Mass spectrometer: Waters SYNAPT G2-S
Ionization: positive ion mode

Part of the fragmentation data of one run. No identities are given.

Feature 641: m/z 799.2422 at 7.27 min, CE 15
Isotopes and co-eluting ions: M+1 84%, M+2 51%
mz: 176.874; 200.104; 297.144; 367.065; 416.755; 442.004; 513.377; 522.722; 528.787; 533.270; 602.912; 609.643; 620.996; 643.526; 658.738; 668.311; 712.957; 741.135; 741.247; 742.804; 774.883; 796.433
Height: 70; 42; 51; 58; 49; 58; 51; 42; 42; 41; 69; 49; 58; 44; 66; 44; 100; 48; 56; 59; 89; 58

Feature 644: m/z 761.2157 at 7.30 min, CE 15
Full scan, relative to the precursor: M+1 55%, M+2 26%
mz: 147.065; 207.030; 221.083; 266.998; 281.050; 282.044; 282.054; 283.043; 341.014; 342.013; 342.022; 343.014; 344.020; 356.072; 357.066; 372.908; 415.038; 417.036; 431.088; 487.042; 504.103; 761.218
Height: 27; 16; 20; 26; 100; 23; 27; 21; 23; 23; 14; 34; 11; 11; 16; 11; 14; 12; 12; 15; 12; 15

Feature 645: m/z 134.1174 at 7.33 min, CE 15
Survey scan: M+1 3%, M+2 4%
mz: 105.070; 106.069; 134.119
Height: 87; 91; 100

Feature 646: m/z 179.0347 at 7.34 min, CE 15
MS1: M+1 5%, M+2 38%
mz: 105.954; 120.981; 122.979; 123.091; 125.105; 149.077; 151.125; 162.094; 166.144
Height: 37; 96; 100; 25; 18; 28; 33; 24; 67

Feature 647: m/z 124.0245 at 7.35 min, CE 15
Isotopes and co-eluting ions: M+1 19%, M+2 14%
mz: 124.089
Height: 100

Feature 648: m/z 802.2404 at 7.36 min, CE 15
mz: 116.070; 177.882; 185.076; 214.956; 227.199; 291.063; 318.716; 430.229; 456.723; 469.804; 489.177; 492.215; 526.752; 533.445; 547.406; 557.490; 596.142; 672.108; 746.468; 788.460; 788.577; 797.503
Height: 21; 23; 35; 23; 65; 25; 23; 31; 53; 21; 47; 37; 22; 25; 25; 29; 100; 22; 22; 22; 24; 31

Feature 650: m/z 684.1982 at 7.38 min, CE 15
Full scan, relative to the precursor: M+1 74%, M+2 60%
mz: 147.065; 207.031; 208.032; 209.012; 209.029; 221.084; 222.088; 266.997; 267.003; 281.050; 324.984; 341.017; 342.017; 343.014; 355.068; 384.953; 400.984; 429.086; 430.090; 431.085; 535.432; 684.196
Height: 39; 38; 10; 8; 7; 71; 8; 40; 10; 52; 19; 100; 40; 22; 36; 8; 18; 44; 19; 13; 8; 14

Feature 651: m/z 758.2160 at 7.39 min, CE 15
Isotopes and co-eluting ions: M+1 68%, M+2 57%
mz: 147.064; 207.031; 208.032; 221.083; 266.999; 281.050; 282.043; 282.052; 283.049; 299.062; 326.964; 327.964; 341.016; 342.017; 343.014; 355.071; 356.067; 415.036; 429.087; 503.104; 504.098; 758.215
Height: 20; 20; 4; 16; 8; 100; 7; 17; 7; 5; 9; 8; 51; 9; 7; 20; 7; 21; 10; 9; 7; 17

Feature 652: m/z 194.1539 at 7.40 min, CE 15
mz: 107.049; 117.073; 132.080; 135.043; 136.104; 138.091; 138.951; 148.097; 152.086; 153.089; 166.159; 176.106; 177.110; 179.146
Height: 56; 48; 62; 63; 38; 58; 58; 100; 60; 42; 37; 96; 37; 40

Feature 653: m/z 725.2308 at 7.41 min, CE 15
mz: 115.098; 184.072; 221.085; 247.912; 260.755; 270.806; 310.936; 325.932; 401.808; 431.809; 505.817; 510.364; 514.435; 544.653; 555.546; 584.276; 607.801; 627.965; 685.413; 685.437; 694.565; 720.779
Height: 26; 52; 59; 34; 24; 24; 39; 43; 25; 58; 26; 56; 100; 31; 32; 44; 57; 31; 24; 28; 39; 30

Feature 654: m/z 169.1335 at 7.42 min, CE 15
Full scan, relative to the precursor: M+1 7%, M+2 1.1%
mz: 104.849; 114.042; 123.094; 127.086; 156.126; 169.132
Height: 100; 28; 61; 23; 26; 87

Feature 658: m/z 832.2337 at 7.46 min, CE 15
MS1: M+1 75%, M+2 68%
mz: 147.066; 207.033; 221.084; 266.998; 268.004; 281.052; 282.052; 326.963; 327.968; 328.965; 341.015; 355.070; 356.068; 357.063; 357.070; 400.984; 415.035; 416.033; 429.084; 430.089; 832.223; 832.240
Height: 16; 21; 35; 29; 4; 56; 12; 11; 4; 4; 20; 100; 15; 5; 6; 6; 5; 5; 7; 7; 5; 9

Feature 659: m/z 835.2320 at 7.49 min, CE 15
mz: 128.070; 147.066; 149.047; 150.047; 208.041; 221.083; 266.998; 268.994; 281.048; 282.049; 283.046; 326.966; 341.016; 343.010; 343.017; 355.068; 356.069; 357.067; 417.035; 491.053; 765.536; 835.228
Height: 18; 24; 23; 25; 18; 49; 33; 30; 40; 55; 76; 38; 35; 23; 24; 100; 44; 65; 33; 20; 26; 35

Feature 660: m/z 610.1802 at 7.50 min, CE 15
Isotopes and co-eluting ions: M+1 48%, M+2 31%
mz: 176.875; 207.036; 208.039; 221.083; 222.084; 266.998; 267.995; 269.000; 281.049; 285.006; 286.013; 301.055; 326.962; 355.065; 355.074; 356.069; 357.060; 357.069; 400.987; 415.031; 469.756; 610.177
Height: 41; 20; 21; 34; 30; 99; 16; 18; 56; 21; 26; 20; 23; 100; 36; 66; 19; 32; 46; 41; 20; 23

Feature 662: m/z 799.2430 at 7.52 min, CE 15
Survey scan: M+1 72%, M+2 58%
mz: 184.071; 194.133; 278.705; 303.282; 390.055; 407.206; 411.418; 471.425; 482.443; 501.149; 543.111; 560.161; 575.101; 575.141; 619.481; 630.935; 635.921; 670.001; 691.481; 703.516; 759.689; 778.195
Height: 47; 49; 50; 50; 53; 50; 45; 49; 48; 51; 83; 51; 49; 100; 50; 68; 45; 45; 45; 47; 55; 45

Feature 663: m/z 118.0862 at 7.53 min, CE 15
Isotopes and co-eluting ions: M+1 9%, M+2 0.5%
mz: 106.825; 118.085
Height: 18; 100

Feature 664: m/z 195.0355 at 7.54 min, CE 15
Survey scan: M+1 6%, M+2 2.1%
mz: 106.067; 107.052; 116.968; 122.083; 124.038; 135.065; 137.035; 152.063; 162.128; 163.119
Height: 11; 16; 100; 7; 16; 11; 14; 7; 12; 15

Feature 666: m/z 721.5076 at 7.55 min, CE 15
mz: 160.900; 190.075; 229.088; 285.215; 320.865; 332.100; 366.865; 406.728; 430.791; 479.331; 500.713; 530.451; 532.299; 542.754; 594.760; 605.500; 606.712; 623.476; 674.103; 675.427; 695.323; 695.544
Height: 30; 28; 38; 20; 25; 32; 25; 23; 27; 35; 22; 23; 24; 39; 100; 34; 23; 21; 29; 50; 29; 29

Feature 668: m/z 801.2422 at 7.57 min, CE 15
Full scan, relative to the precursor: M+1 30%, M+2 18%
mz: 158.053; 281.149; 304.847; 308.863; 317.825; 319.156; 332.672; 357.157; 373.667; 394.364; 449.781; 482.830; 529.300; 537.399; 538.843; 578.308; 611.379; 612.062; 628.865; 678.642; 691.039; 737.138
Height: 54; 46; 45; 62; 50; 48; 58; 45; 51; 100; 62; 50; 50; 53; 50; 47; 55; 70; 59; 46; 80; 65

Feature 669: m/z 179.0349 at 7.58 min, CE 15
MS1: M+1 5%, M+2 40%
mz: 103.953; 105.952; 108.067; 120.982; 122.982; 125.069; 150.111; 162.094; 165.137; 166.142
Height: 24; 20; 14; 100; 46; 36; 24; 18; 67; 53

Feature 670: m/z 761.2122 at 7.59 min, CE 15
mz: 147.066; 149.042; 221.085; 222.083; 281.048; 281.054; 282.052; 283.049; 300.065; 326.970; 341.008; 341.022; 342.015; 343.012; 344.011; 355.063; 357.066; 415.036; 417.030; 431.090; 505.107; 761.208
Height: 16; 13; 31; 38; 73; 100; 87; 46; 15; 19; 25; 14; 24; 38; 15; 11; 14; 11; 20; 20; 26; 11

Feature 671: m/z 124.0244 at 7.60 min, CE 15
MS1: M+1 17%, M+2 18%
mz: 100.971
Height: 100

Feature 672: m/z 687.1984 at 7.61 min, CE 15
mz: 113.036; 176.878; 197.078; 210.011; 221.083; 221.088; 266.996; 281.056; 282.051; 341.017; 342.017; 343.015; 344.017; 355.070; 357.061; 357.070; 403.987; 429.091; 431.074; 431.081; 431.091; 687.203
Height: 23; 35; 21; 24; 80; 27; 32; 42; 35; 85; 34; 100; 29; 42; 40; 27; 23; 33; 24; 42; 24; 37

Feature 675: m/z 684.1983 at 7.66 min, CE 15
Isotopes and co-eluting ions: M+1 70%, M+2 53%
mz: 147.065; 149.046; 207.031; 208.031; 221.083; 221.088; 222.088; 267.000; 281.052; 282.051; 341.016; 342.017; 343.015; 355.071; 356.071; 357.069; 400.979; 429.085; 429.097; 430.088; 431.084; 684.198
Height: 28; 11; 29; 12; 30; 9; 8; 12; 22; 12; 100; 51; 18; 56; 8; 15; 10; 40; 11; 27; 10; 11

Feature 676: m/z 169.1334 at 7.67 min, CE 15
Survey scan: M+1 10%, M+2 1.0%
mz: 110.086; 111.051; 111.093; 131.035; 153.066; 157.090; 169.136
Height: 46; 80; 100; 29; 38; 25; 52

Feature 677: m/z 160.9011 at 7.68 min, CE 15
mz: 103.952; 122.980; 146.085; 149.045
Height: 45; 81; 100; 54

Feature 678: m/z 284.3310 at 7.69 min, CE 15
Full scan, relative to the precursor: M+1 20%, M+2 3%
mz: 107.025; 107.049; 111.037; 126.974; 131.075; 135.069; 143.087; 148.879; 176.020; 178.999; 184.111; 191.002; 192.236; 193.059; 205.239; 216.132; 250.983; 252.951; 267.002; 268.160; 273.167; 284.332
Height: 40; 29; 34; 41; 60; 33; 22; 20; 22; 24; 67; 26; 44; 52; 52; 34; 29; 19; 71; 54; 32; 100

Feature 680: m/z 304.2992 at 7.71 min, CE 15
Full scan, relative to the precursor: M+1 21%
mz: 124.865; 145.909; 174.127; 178.805; 178.893; 184.980; 192.142; 212.238; 213.242; 214.189; 228.762; 231.085; 236.289; 241.900; 258.963; 261.011; 266.731; 285.819; 289.227; 293.915; 300.080; 304.297
Height: 13; 12; 14; 12; 14; 13; 13; 100; 41; 13; 16; 10; 13; 17; 22; 18; 12; 12; 12; 11; 16; 82

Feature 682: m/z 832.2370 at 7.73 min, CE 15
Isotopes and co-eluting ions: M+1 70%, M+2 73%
mz: 147.066; 207.032; 221.084; 222.082; 266.999; 267.998; 281.050; 282.051; 283.049; 299.060; 326.963; 341.018; 355.069; 356.066; 357.063; 357.076; 400.984; 402.974; 415.038; 429.080; 504.113; 832.237
Height: 26; 20; 34; 15; 21; 8; 92; 14; 9; 7; 10; 30; 100; 34; 9; 7; 9; 6; 8; 7; 6; 12

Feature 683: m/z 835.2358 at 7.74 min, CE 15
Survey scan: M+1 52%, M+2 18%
mz: 147.062; 147.067; 207.031; 221.085; 222.089; 223.082; 267.000; 267.999; 281.051; 282.048; 282.057; 283.045; 328.960; 341.016; 342.019; 355.066; 356.069; 357.067; 358.065; 417.032; 788.021; 835.246
Height: 29; 29; 20; 41; 23; 36; 68; 24; 100; 23; 42; 50; 19; 40; 44; 60; 81; 54; 20; 21; 22; 23
